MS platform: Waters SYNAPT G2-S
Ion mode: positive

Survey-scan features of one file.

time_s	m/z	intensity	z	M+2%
566	955.764	2.2e3	1	-
566	1010.824	1.8e3	-	-
566	865.682	1.8e3	1	-
566	1023.818	1.6e3	-	-
566	963.776	1.3e3	-	-
566	1032.781	1.1e3	-	-
566	803.592	8.5e2	-	-
566	1052.838	7.6e2	-	-
566	425.325	7.2e2	-	-
566	594.370	7.1e2	-	-
566	746.559	6.9e2	1	-
566	149.074	6.5e2	-	-
566	694.544	6.3e2	-	-
566	675.516	6.3e2	-	-
566	1011.753	6.3e2	-	-
567	968.781	1.7e3	-	-
567	997.782	1.5e3	-	-
567	847.560	1.3e3	1	-
567	961.725	1.3e3	1	-
567	1014.785	1.2e3	-	-
567	569.380	8.0e2	-	-
567	538.537	7.5e2	-	-
567	1032.802	7.0e2	-	-
567	723.554	6.8e2	-	-
567	649.503	6.3e2	-	-
569	826.625	1.0e4	1	15
569	727.482	2.1e3	-	-
569	847.552	1.5e3	1	-
569	1003.761	1.5e3	-	-
569	717.513	1.3e3	-	-
569	1046.735	1.2e3	-	-
569	1033.805	9.7e2	-	-
569	1000.760	9.1e2	-	-
569	1038.786	7.5e2	-	-
569	570.456	6.3e2	-	-
570	864.678	3.4e3	-	-
570	536.165	3.3e3	1	31
570	1031.784	1.6e3	-	-
570	891.580	8.6e2	1	-
570	721.505	8.6e2	-	-
570	764.559	8.4e2	-	-
571	730.566	2.6e3	-	-
571	701.191	1.2e3	-	-
571	919.724	7.5e2	-	-
571	990.722	7.3e2	-	-
571	1015.745	6.9e2	1	-
572	327.253	4.3e4	1	-
572	509.324	2.8e4	1	-
572	488.394	1.8e4	1	-
572	493.350	1.5e4	1	-
572	991.747	3.7e3	1	-
572	820.651	2.5e3	-	-
572	686.542	2.2e3	-	-
572	794.636	1.8e3	1	-
572	127.112	1.4e3	-	-
572	565.566	1.1e3	-	-
572	1035.743	8.3e2	1	-
572	831.583	7.2e2	-	-
573	537.355	5.0e4	1	13
573	516.425	3.7e4	1	6
573	355.285	2.8e4	1	3
573	521.381	2.3e4	1	7
573	1019.779	3.8e3	1	-
573	643.519	1.5e3	-	-
573	680.489	1.2e3	1	-
573	961.705	9.8e2	-	-
573	719.525	9.5e2	-	-
573	505.407	8.3e2	-	-
574	782.599	1.1e4	1	14
574	598.489	4.2e3	-	-
574	803.530	1.9e3	1	-
574	743.527	1.5e3	-	-
574	787.555	1.3e3	1	-
574	702.412	1.0e3	-	-
574	842.580	6.8e2	-	-
575	554.463	4.0e3	-	-
575	944.647	7.4e2	-	-
575	733.524	7.3e2	-	-
576	405.357	3.4e3	-	-
576	962.738	1.9e3	1	-
576	669.622	1.0e3	-	-
576	974.737	8.8e2	-	-
576	691.511	7.5e2	-	-
576	972.722	7.3e2	-	-
576	527.430	7.0e2	-	-
577	738.573	9.4e3	1	11
577	759.505	2.4e3	1	41
577	951.805	1.2e3	-	-
577	1047.814	7.8e2	-	-
577	522.473	7.4e2	-	-
577	505.444	7.3e2	-	-
577	642.524	6.2e2	-	-
578	695.550	2.9e3	-	-
578	715.475	2.1e3	-	-
578	1019.766	8.5e2	-	-
578	820.411	6.5e2	-	-
578	503.429	6.3e2	-	-
579	623.452	1.5e3	-	-
579	720.538	1.4e3	1	-
579	908.718	1.3e3	-	-
579	1046.745	1.2e3	-	-
579	998.815	6.2e2	-	-
580	601.439	1.9e3	-	-
580	720.520	1.2e3	-	-
580	1021.798	7.9e2	-	-
580	841.581	6.8e2	-	-
581	821.654	1.6e3	-	-
581	696.649	1.1e3	-	-
581	1027.728	8.0e2	-	-
581	489.288	6.9e2	-	-
582	1003.711	1.7e3	-	-
582	557.413	1.7e3	-	-
582	1004.770	1.0e3	-	-
582	397.379	9.4e2	-	-
582	623.472	7.2e2	-	-
583	694.546	6.2e3	-	-
583	650.520	1.9e3	1	-
583	699.502	1.6e3	1	-
583	959.733	1.3e3	-	-
583	716.480	9.7e2	-	-
583	940.768	8.4e2	-	-
583	658.520	6.9e2	-	-
584	671.448	1.6e3	1	-
584	655.478	1.6e3	-	-
584	340.394	1.4e3	-	-
584	950.793	1.4e3	-	-
584	977.783	1.1e3	-	-
584	700.517	7.4e2	-	-
584	1031.794	7.1e2	-	-
585	955.666	9.3e2	-	-
585	1024.831	8.3e2	-	-
585	633.496	7.2e2	-	-
586	1020.791	1.5e3	1	-
586	519.404	1.5e3	-	-
586	728.546	1.4e3	-	-
586	772.576	9.2e2	-	-
586	1005.728	9.2e2	-	-
586	946.638	6.2e2	-	-
587	664.510	2.6e3	2	-
587	750.608	1.7e3	1	-
587	926.271	6.5e2	-	-
589	656.506	1.2e3	-	-
589	640.499	9.3e2	-	-
589	759.518	9.2e2	-	-
589	1032.799	7.8e2	-	-
589	656.479	7.0e2	-	-
590	1016.736	1.1e3	-	-
590	737.543	7.7e2	-	-
590	706.584	7.4e2	-	-
591	945.629	1.1e3	-	-
591	840.655	9.4e2	-	-
591	748.566	8.4e2	-	-
591	149.074	6.4e2	-	-
592	840.641	1.8e3	-	-
592	1022.791	6.1e2	-	-
593	1003.748	1.3e3	-	-
597	429.240	2.1e4	-	-
597	413.266	1.5e4	-	-
597	149.024	4.7e3	-	-
